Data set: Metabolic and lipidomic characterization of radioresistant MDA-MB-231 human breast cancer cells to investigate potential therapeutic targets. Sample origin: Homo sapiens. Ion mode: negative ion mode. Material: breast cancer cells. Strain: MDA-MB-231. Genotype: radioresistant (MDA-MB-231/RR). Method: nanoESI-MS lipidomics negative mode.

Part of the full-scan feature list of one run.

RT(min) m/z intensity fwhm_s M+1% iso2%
0.67 562.2 8.7e3 7 - -
0.67 537.0 1.3e4 7 - -
0.67 566.3 9.4e3 2 57 -
0.67 747.5 8.3e3 2 - -
0.67 885.6 1.1e4 3 55 -
0.67 564.9 1.1e4 2 - -
0.67 608.7 7.5e3 16 - -
0.68 585.0 1.5e4 9 - -
0.68 786.5 1.3e4 10 - -
0.68 537.3 1.0e4 2 - -
0.68 612.2 7.2e3 5 - -
0.68 594.2 1.2e4 7 - -
0.68 563.7 1.1e4 3 - -
0.69 584.4 1.2e4 3 - -
0.69 747.6 7.9e3 4 - -
0.69 585.2 1.3e4 1 - -
0.69 788.4 1.4e4 13 - -
0.69 583.0 7.8e3 11 - -
0.70 558.9 7.2e3 10 - -
0.70 788.2 1.5e4 4 - -
0.70 760.3 9.8e3 11 62 -
0.70 578.0 7.5e3 10 - -
0.71 563.8 1.0e4 4 - -
0.71 537.0 1.5e4 8 - -
0.71 565.1 1.2e4 4 - -
0.71 565.7 8.5e3 5 - -
0.71 616.0 7.2e3 6 - -
0.71 593.7 7.2e3 4 - -
0.72 885.6 1.2e4 8 - -
0.72 609.0 7.4e3 8 - -
0.72 537.3 1.0e4 1 - -
0.72 885.7 9.8e3 2 - -
0.72 594.2 1.2e4 2 - -
0.72 562.4 8.2e3 3 - -
0.72 592.2 7.0e3 9 - -
0.73 563.1 1.7e4 12 - -
0.73 536.1 7.0e3 11 - -
0.73 584.5 1.3e4 1 - -
0.73 565.2 1.3e4 3 - -
0.73 585.8 7.2e3 5 - -
0.73 535.1 8.6e3 7 - -
0.74 610.3 8.9e3 7 - -
0.74 586.3 8.3e3 10 - -
0.74 566.0 8.6e3 6 - -
0.74 786.0 1.2e4 11 - -
0.74 562.2 6.9e3 2 - -
0.75 584.3 1.0e4 3 - -
0.75 787.7 8.6e3 11 - -
0.75 788.4 1.3e4 4 52 -
0.75 760.3 9.3e3 3 - -
0.75 596.2 8.5e3 8 - -
0.76 586.6 8.7e3 14 - -
0.76 616.0 7.5e3 6 55 -
0.76 786.1 1.2e4 2 - -
0.76 593.8 7.2e3 1 - -
0.76 594.1 1.2e4 13 - -
0.76 564.9 1.1e4 3 - -
0.76 587.3 8.5e3 2 - -
0.77 537.2 1.1e4 3 - -
0.77 610.7 7.2e3 23 - -
0.77 786.5 1.2e4 6 - -
0.78 760.3 9.1e3 13 - -
0.78 568.1 6.9e3 7 - -
0.79 564.1 1.3e4 6 - -
0.79 565.0 1.2e4 9 - -
0.79 566.1 8.3e3 7 - -
0.79 789.4 7.6e3 8 70 -
0.79 561.9 8.8e3 7 - -
0.79 584.6 1.2e4 4 - -
0.79 592.1 7.3e3 6 - -
0.79 535.1 9.8e3 10 - -
0.80 564.6 7.9e3 1 - -
0.80 609.1 7.4e3 13 - -
0.80 747.6 6.9e3 4 - -
0.80 586.7 9.3e3 23 - -
0.80 747.6 8.7e3 5 - -
0.80 807.9 7.8e3 10 77 -
0.80 578.1 7.4e3 15 - -
0.80 582.8 6.9e3 3 - -
0.80 596.3 7.0e3 8 - -
0.81 585.9 9.0e3 6 - -
0.81 563.2 1.6e4 4 - -
0.81 607.1 7.0e3 6 - -
0.81 885.6 1.1e4 7 45 -
0.81 583.0 7.3e3 25 - -
0.81 594.3 1.1e4 2 - -
0.81 584.1 9.1e3 6 - -
0.82 788.5 1.5e4 4 - -
0.82 807.7 7.5e3 10 - -
0.82 885.4 8.7e3 1 - -
0.82 537.3 9.7e3 1 - -
0.82 534.8 7.0e3 4 - -
0.83 585.0 1.4e4 6 - -
0.83 787.0 1.1e4 19 - -
0.83 587.0 8.9e3 7 - -
0.83 562.4 1.0e4 1 - -
0.83 564.4 1.2e4 9 - -
0.83 615.9 7.1e3 5 - -
0.84 785.9 1.2e4 6 - -
0.84 558.9 7.8e3 6 - -
0.84 788.2 1.3e4 10 - -
0.84 585.8 9.6e3 7 - -
0.84 586.3 8.2e3 7 - -
0.84 563.0 1.7e4 3 - -
0.84 565.7 7.2e3 3 - -
0.84 818.4 7.7e3 5 - -
0.85 787.8 7.5e3 1 - -
0.85 887.6 7.0e3 9 - -
0.85 785.9 1.4e4 6 66 -
0.85 787.7 1.0e4 7 - -
0.85 886.6 7.6e3 13 - -
0.85 787.4 7.1e3 2 - -
0.85 563.9 1.2e4 6 - -
0.86 536.6 9.9e3 4 - -
0.86 747.6 8.2e3 4 - -
0.86 760.2 9.1e3 10 - -
0.86 562.7 1.2e4 2 - -
0.86 537.0 1.2e4 5 - -
0.87 566.4 7.5e3 1 - -
0.87 610.5 7.3e3 14 - -
0.87 584.9 1.6e4 3 56 -
0.87 761.5 7.2e3 4 - -
0.87 562.1 1.0e4 16 - -
0.87 561.1 7.8e3 7 - -
0.88 566.2 9.0e3 13 - -
0.88 561.9 7.7e3 10 - -
0.88 584.7 1.3e4 4 - -
0.88 885.6 1.0e4 4 - -
0.88 584.3 1.0e4 4 - -
0.88 616.1 7.3e3 9 - -
0.88 608.7 7.2e3 10 - -
0.89 563.4 1.5e4 1 - -
0.89 594.2 1.3e4 13 - -
0.89 747.6 1.1e4 11 62 -
0.89 566.0 9.4e3 11 - -
0.90 587.0 7.4e3 1 - -
0.90 537.0 1.3e4 5 - -
0.90 785.9 1.3e4 9 - -
0.90 563.0 1.6e4 2 - -
0.90 562.6 1.1e4 3 - -
0.90 787.2 1.0e4 2 - -
0.90 760.4 8.1e3 6 - -
0.90 565.0 1.4e4 15 - -
0.90 616.2 7.9e3 4 - -
0.91 564.3 1.1e4 3 - -
0.92 760.7 7.3e3 3 - -
0.92 885.6 1.3e4 3 - -
0.92 584.2 1.1e4 3 - -
0.92 612.1 7.2e3 13 - -
0.92 787.8 8.8e3 2 - -
0.93 563.0 1.7e4 6 - -
0.93 559.0 7.8e3 9 - -
0.93 789.7 7.2e3 3 - -
0.93 534.9 9.0e3 16 - -
0.93 585.0 1.6e4 7 - -
0.94 788.4 1.4e4 7 - -
0.94 564.7 1.1e4 9 - -
0.94 537.0 1.2e4 9 - -
0.94 586.3 1.0e4 13 46 -
0.94 785.2 7.4e3 13 - -
0.94 611.9 7.4e3 7 - -
0.94 610.3 6.9e3 5 - -
0.94 608.4 7.5e3 12 - -
0.95 535.3 9.1e3 3 - -
0.95 536.1 7.1e3 3 - -
0.95 789.1 7.2e3 6 - -
0.96 536.5 7.3e3 3 - -
0.96 584.3 1.3e4 4 - -
0.96 885.6 1.2e4 3 - -
0.96 562.4 8.6e3 2 - -
0.96 808.0 7.4e3 19 - -
0.97 788.3 1.3e4 7 66 -
0.97 537.1 1.2e4 1 - -
0.97 563.3 1.4e4 3 - -
0.97 565.3 1.2e4 2 - -
0.97 585.8 7.8e3 5 - -
0.97 786.7 1.1e4 5 - -
0.97 578.1 7.1e3 10 45 -
0.97 537.3 9.3e3 1 - -
0.98 760.6 7.2e3 2 - -
0.98 786.2 1.4e4 11 - -
0.98 760.5 9.1e3 9 - -
0.99 565.3 1.1e4 4 - -
0.99 786.2 1.2e4 4 - -
0.99 535.1 8.2e3 5 - -
0.99 587.0 9.2e3 9 - -
1.00 760.1 9.2e3 9 63 -
1.00 610.6 8.0e3 17 - -
1.00 584.3 1.2e4 7 - -
1.00 586.1 8.2e3 9 - -
1.00 595.4 7.1e3 1 - -
1.00 788.3 1.4e4 7 - -
1.01 786.4 1.2e4 1 - -
1.01 759.9 7.3e3 3 - -
1.02 787.2 1.0e4 11 - -
1.02 563.6 9.2e3 1 - -
1.02 788.3 1.5e4 8 - -
1.02 585.2 1.3e4 1 - -
1.02 808.1 7.6e3 10 - -
1.02 616.0 7.6e3 4 - -
